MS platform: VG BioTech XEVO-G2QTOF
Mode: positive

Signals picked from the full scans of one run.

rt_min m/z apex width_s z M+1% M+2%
4.38 149.131 3.9e2 5 - - -
4.38 169.978 2.3e2 21 - - -
4.38 582.207 2.2e2 5 - - -
4.38 303.057 1.8e2 5 - - -
4.38 107.086 1.4e2 5 - - -
4.39 173.131 4.1e2 6 - - -
4.39 416.257 3.8e2 7 - - -
4.39 448.217 2.9e2 6 - - -
4.39 141.090 2.4e2 5 - - -
4.39 224.167 1.4e2 8 - - -
4.39 235.134 1.2e2 5 - - -
4.43 469.143 4.4e2 5 1 33 -
4.43 151.113 2.9e2 5 - - -
4.43 163.147 2.3e2 7 - - -
4.44 163.037 4.2e2 8 - - -
4.44 744.936 2.8e2 4 - - -
4.44 375.238 2.5e2 4 - - -
4.44 480.116 1.8e2 3 - - -
4.44 930.665 1.8e2 3 - - -
4.45 606.254 3.7e2 5 - - -
4.45 171.993 2.1e2 14 - - -
4.45 583.226 4.0e2 4 - - -
4.45 253.143 2.9e2 10 - - -
4.45 416.270 2.7e2 10 - - -
4.45 269.137 1.7e2 7 - - -
4.46 233.120 2.8e2 3 - - -
4.47 219.119 3.7e2 3 - - -
4.47 211.125 3.0e2 3 - - -
4.47 158.007 2.9e2 7 - - -
4.47 565.205 2.7e2 7 - - -
4.47 565.223 2.2e2 7 - - -
4.47 836.299 2.0e2 10 - - -
4.47 125.096 1.4e2 12 - - -
4.47 195.139 1.2e2 8 - - -
4.47 411.170 1.1e2 4 - - -
4.48 293.628 3.1e2 3 - - -
4.50 220.129 2.1e2 7 - - -
4.50 153.127 2.0e2 7 - - -
4.51 424.119 3.4e2 7 - - -
4.51 834.248 2.9e2 4 1 57 -
4.51 678.254 1.7e2 9 - - -
4.51 581.210 1.4e2 5 - - -
4.53 149.131 4.4e2 7 - - -
4.53 135.078 4.4e2 4 - - -
4.53 163.148 4.2e2 6 - - -
4.53 107.086 1.6e2 5 - - -
4.53 678.233 1.3e2 9 - - -
4.56 193.157 2.7e2 6 - - -
4.58 287.059 3.0e2 5 - - -
4.58 130.967 2.6e2 8 - - -
4.58 207.144 1.3e2 7 - - -
4.59 143.038 2.2e2 3 - - -
4.59 109.101 1.2e2 3 - - -
4.59 838.288 1.1e2 8 - - -
4.59 609.161 2.2e2 1 - - -
4.59 135.117 2.0e2 7 - - -
4.59 130.011 1.3e2 8 - - -
4.59 660.259 1.3e2 7 - - -
4.59 188.955 1.2e2 4 - - -
4.59 607.289 1.2e2 8 - - -
4.59 177.053 1.1e2 4 - - -
4.60 745.225 3.3e2 3 - - -
4.60 169.979 3.0e2 7 - - -
4.60 130.007 2.6e2 8 - - -
4.60 211.130 1.9e2 4 - - -
4.60 579.180 1.6e2 3 - - -
4.60 837.307 1.4e2 8 - - -
4.60 302.075 1.3e2 2 - - -
4.61 128.950 1.8e2 15 - - -
4.61 579.198 1.6e2 3 - - -
4.61 853.307 1.5e2 5 - - -
4.61 154.990 1.4e2 11 - - -
4.61 186.956 2.5e2 30 - - -
4.61 225.145 1.2e2 5 - - -
4.62 608.295 3.3e2 4 - - -
4.62 235.130 2.2e2 4 - - -
4.62 142.122 1.3e2 10 - - -
4.62 590.289 1.2e2 6 - - -
4.62 625.167 3.7e2 3 - - -
4.62 224.166 2.7e2 7 - - -
4.62 689.238 1.6e2 2 - - -
4.62 165.127 1.5e2 3 - - -
4.62 608.311 1.2e2 3 - - -
4.63 625.153 3.1e2 2 - - -
4.63 777.272 2.0e2 2 - - -
4.63 205.121 3.3e2 3 - - -
4.63 777.244 2.7e2 3 1 61 -
4.63 182.982 1.9e2 6 - - -
4.63 163.110 1.5e2 5 - - -
4.63 125.060 1.2e2 4 - - -
4.63 678.264 1.1e2 2 - - -
4.63 581.213 2.7e2 6 - - -
4.63 102.012 1.9e2 4 - - -
4.63 565.120 1.8e2 2 - - -
4.63 167.142 1.7e2 3 - - -
4.63 427.153 1.4e2 5 - - -
4.63 622.241 1.1e2 3 - - -
4.64 465.183 3.8e2 2 - - -
4.64 469.150 2.8e2 3 1 39 -
4.64 563.197 2.4e2 4 1 49 -
4.64 233.111 2.1e2 3 - - -
4.64 636.232 1.8e2 3 - - -
4.64 291.088 1.7e2 3 - - -
4.64 665.382 1.7e2 4 - - -
4.64 141.957 1.4e2 6 - - -
4.65 215.106 3.0e2 4 - - -
4.65 175.147 2.2e2 2 - - -
4.65 251.123 1.8e2 3 - - -
4.65 209.116 1.2e2 6 - - -
4.65 233.154 1.2e2 4 - - -
4.65 629.154 4.2e2 3 - - -
4.65 233.120 2.9e2 3 - - -
4.65 185.151 2.7e2 2 - - -
4.65 205.126 2.3e2 3 - - -
4.65 448.211 1.5e2 5 - - -
4.66 650.229 4.5e2 5 1 53 -
4.66 777.254 4.3e2 4 - - -
4.66 635.208 3.0e2 4 - - -
4.66 581.202 3.0e2 4 - - -
4.66 119.085 2.7e2 6 - - -
4.66 236.141 2.5e2 5 - - -
4.66 853.321 1.2e2 4 - - -
4.67 458.208 1.8e2 4 - - -
4.67 221.150 1.2e2 5 - - -
4.68 590.289 2.3e2 3 - - -
4.68 192.145 1.2e2 4 - - -
4.71 175.144 2.8e2 3 - - -
4.71 590.270 1.4e2 4 - - -
4.71 636.275 1.2e2 3 - - -
4.71 110.020 3.9e2 13 - - -
4.71 154.991 2.4e2 5 - - -
4.71 835.300 2.1e2 4 - - -
4.71 563.214 2.0e2 3 - - -
4.71 646.256 2.0e2 6 - - -
4.71 535.225 1.5e2 2 - - -
4.71 99.079 1.4e2 2 - - -
4.72 111.019 4.3e2 7 - - -
4.72 527.208 2.0e2 3 - - -
4.72 128.947 1.6e2 2 - - -
4.72 637.245 1.4e2 2 - - -
4.72 125.096 1.3e2 6 - - -
4.72 135.118 1.2e2 6 - - -
4.72 173.150 1.4e2 4 - - -
4.72 169.975 2.7e2 9 - - -
4.72 112.018 2.4e2 2 - - -
4.72 433.108 2.2e2 2 - - -
4.72 627.189 2.0e2 2 - - -
4.72 664.198 2.0e2 1 - - -
4.72 644.160 1.9e2 1 - - -
4.72 397.147 1.3e2 2 - - -
4.73 636.250 4.3e2 6 - - -
4.73 645.183 2.8e2 3 - - -
4.73 175.150 2.6e2 3 - - -
4.73 224.164 2.2e2 2 - - -
4.73 181.121 1.6e2 2 - - -
4.73 765.283 1.4e2 2 - - -
4.73 501.194 1.4e2 3 - - -
4.73 192.143 1.2e2 2 - - -
4.73 692.233 3.3e2 3 - - -
4.73 211.122 2.5e2 2 - - -
4.73 563.203 2.4e2 4 - - -
4.74 133.101 3.8e2 5 - - -
4.74 630.202 3.6e2 3 - - -
4.74 163.035 3.1e2 7 - - -
4.74 130.966 2.7e2 3 - - -
4.74 153.125 2.3e2 3 - - -
4.74 182.985 1.9e2 1 - - -
4.74 602.252 1.2e2 2 - - -
4.74 528.190 2.9e2 2 - - -
4.74 877.760 2.7e2 6 - - -
4.74 644.184 2.7e2 1 - - -
4.74 509.192 2.3e2 2 - - -
4.74 625.146 1.8e2 4 - - -
4.74 627.165 1.6e2 2 - - -
4.74 147.932 1.6e2 2 - - -
4.74 637.259 1.6e2 2 - - -
4.74 563.227 1.4e2 1 - - -
4.74 449.231 1.4e2 2 - - -
4.74 153.129 1.2e2 2 - - -
4.74 137.095 1.2e2 2 - - -
4.74 834.289 3.2e2 3 - - -
4.74 421.179 2.3e2 2 - - -
4.75 705.226 3.8e2 2 - - -
4.75 509.181 2.6e2 3 - - -
4.75 421.190 2.6e2 4 - - -
4.75 877.978 2.5e2 3 - - -
4.75 130.007 2.3e2 16 - - -
4.75 878.174 1.6e2 5 - - -
4.75 130.970 1.4e2 3 - - -
4.75 495.161 3.8e2 3 - - -
4.75 450.121 2.0e2 2 - - -
4.75 1342.198 1.4e2 3 - - -
4.75 1341.871 1.4e2 4 - - -
4.75 169.121 1.3e2 3 - - -
4.76 566.223 3.3e2 5 - - -
4.76 739.360 1.8e2 4 - - -
4.76 125.095 1.6e2 13 - - -
4.77 705.250 3.6e2 3 - - -
4.77 237.151 1.9e2 4 - - -
4.77 495.177 1.8e2 8 - - -
